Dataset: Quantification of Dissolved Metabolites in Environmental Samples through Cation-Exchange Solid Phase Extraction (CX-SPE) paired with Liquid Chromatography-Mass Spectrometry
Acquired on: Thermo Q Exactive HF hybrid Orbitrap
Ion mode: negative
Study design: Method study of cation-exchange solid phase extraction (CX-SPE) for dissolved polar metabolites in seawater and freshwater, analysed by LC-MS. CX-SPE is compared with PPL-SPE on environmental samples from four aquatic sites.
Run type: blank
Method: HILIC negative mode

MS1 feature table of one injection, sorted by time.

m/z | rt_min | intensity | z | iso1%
138.030 | 8.94 | 1.1e5 | - | -
174.078 | 8.94 | 1.1e5 | - | -
149.082 | 8.94 | 1.1e5 | - | -
110.043 | 8.94 | 1.1e5 | - | -
139.050 | 8.94 | 1.1e5 | - | -
87.019 | 8.94 | 1.0e5 | - | -
188.093 | 8.94 | 9.7e4 | - | -
154.061 | 8.94 | 9.6e4 | - | -
230.105 | 8.94 | 9.5e4 | - | -
140.046 | 8.94 | 9.4e4 | - | -
148.062 | 8.94 | 9.3e4 | - | -
255.100 | 8.94 | 9.1e4 | - | -
174.067 | 8.94 | 9.0e4 | - | -
201.089 | 8.94 | 9.0e4 | - | -
137.046 | 8.94 | 8.8e4 | - | -
123.019 | 8.94 | 8.4e4 | - | -
158.072 | 8.94 | 8.3e4 | - | -
241.085 | 8.94 | 8.2e4 | - | -
151.051 | 8.94 | 8.2e4 | - | -
88.987 | 8.94 | 8.1e4 | - | -
176.082 | 8.94 | 8.0e4 | - | -
159.030 | 8.94 | 7.9e4 | - | -
205.073 | 8.94 | 7.6e4 | - | -
178.073 | 8.94 | 7.4e4 | - | -
207.089 | 8.94 | 7.3e4 | - | -
126.030 | 8.94 | 6.9e4 | - | -
180.077 | 8.94 | 6.9e4 | - | -
251.105 | 8.94 | 6.8e4 | - | -
237.090 | 8.94 | 6.6e4 | - | -
224.094 | 8.94 | 6.5e4 | - | -
126.066 | 8.94 | 6.5e4 | - | -
112.014 | 8.94 | 6.5e4 | - | -
158.035 | 8.94 | 6.4e4 | - | -
252.100 | 8.94 | 6.2e4 | - | -
227.105 | 8.94 | 6.2e4 | - | -
147.056 | 8.94 | 6.1e4 | - | -
199.062 | 8.94 | 6.1e4 | - | -
176.046 | 8.94 | 5.9e4 | - | -
139.062 | 8.94 | 5.9e4 | - | -
366.035 | 8.94 | 5.5e4 | - | -
176.057 | 8.94 | 5.3e4 | - | -
135.019 | 8.94 | 5.2e4 | - | -
182.047 | 8.94 | 5.1e4 | - | -
217.072 | 8.94 | 5.1e4 | - | -
240.089 | 8.94 | 5.1e4 | - | -
117.045 | 8.94 | 5.0e4 | - | -
211.074 | 8.94 | 4.8e4 | - | -
137.071 | 8.94 | 4.1e4 | - | -
123.030 | 8.94 | 4.0e4 | - | -
141.066 | 8.94 | 3.8e4 | - | -
210.059 | 8.96 | 2.1e5 | - | -
177.041 | 8.96 | 6.4e4 | - | -
162.030 | 8.96 | 6.2e4 | - | -
227.031 | 8.96 | 5.9e4 | - | -
187.073 | 8.96 | 5.6e4 | - | -
94.996 | 8.96 | 4.9e4 | - | -
61.010 | 8.96 | 4.2e4 | - | -
126.019 | 8.96 | 3.8e4 | - | -
119.060 | 9.00 | 1.1e5 | - | -
107.037 | 9.00 | 9.1e4 | - | -
61.027 | 9.00 | 7.3e4 | - | -
93.020 | 9.00 | 6.6e4 | - | -
82.960 | 9.00 | 5.0e4 | - | -
153.030 | 9.00 | 4.9e4 | - | -
131.043 | 9.00 | 4.4e4 | - | -
406.903 | 9.00 | 3.6e4 | - | -
473.283 | 9.00 | 3.6e4 | - | -
115.029 | 9.02 | 4.8e4 | - | -
229.084 | 9.02 | 4.7e4 | - | -
156.066 | 9.03 | 4.0e4 | - | -
94.962 | 9.08 | 5.5e4 | - | -
76.987 | 9.10 | 9.9e4 | - | -
212.132 | 9.10 | 6.9e4 | - | -
94.040 | 9.10 | 5.2e4 | - | -
115.050 | 9.10 | 4.9e4 | - | -
126.030 | 9.10 | 4.9e4 | - | -
154.061 | 9.10 | 4.4e4 | - | -
289.909 | 9.10 | 3.3e4 | - | -
141.000 | 9.11 | 1.7e5 | - | -
136.991 | 9.11 | 7.1e4 | - | -
76.003 | 9.11 | 6.1e4 | - | -
471.943 | 9.11 | 5.7e4 | - | -
560.876 | 9.11 | 5.2e4 | - | -
170.101 | 9.11 | 3.5e4 | - | -
227.028 | 9.13 | 5.3e4 | - | -
167.836 | 9.13 | 3.9e4 | - | -
61.998 | 9.14 | 8.2e4 | - | -
381.204 | 9.14 | 6.3e4 | - | -
406.903 | 9.14 | 3.8e4 | - | -
537.213 | 9.14 | 3.4e4 | - | -
134.972 | 9.16 | 7.2e4 | - | -
283.629 | 9.16 | 6.0e4 | - | -
259.936 | 9.16 | 5.1e4 | - | -
378.146 | 9.16 | 4.7e4 | - | -
139.937 | 9.16 | 4.0e4 | - | -
212.018 | 9.17 | 8.6e4 | - | -
211.911 | 9.17 | 7.9e4 | - | -
212.236 | 9.17 | 7.3e4 | - | -
284.115 | 9.17 | 6.9e4 | - | -
94.930 | 9.17 | 5.6e4 | - | -
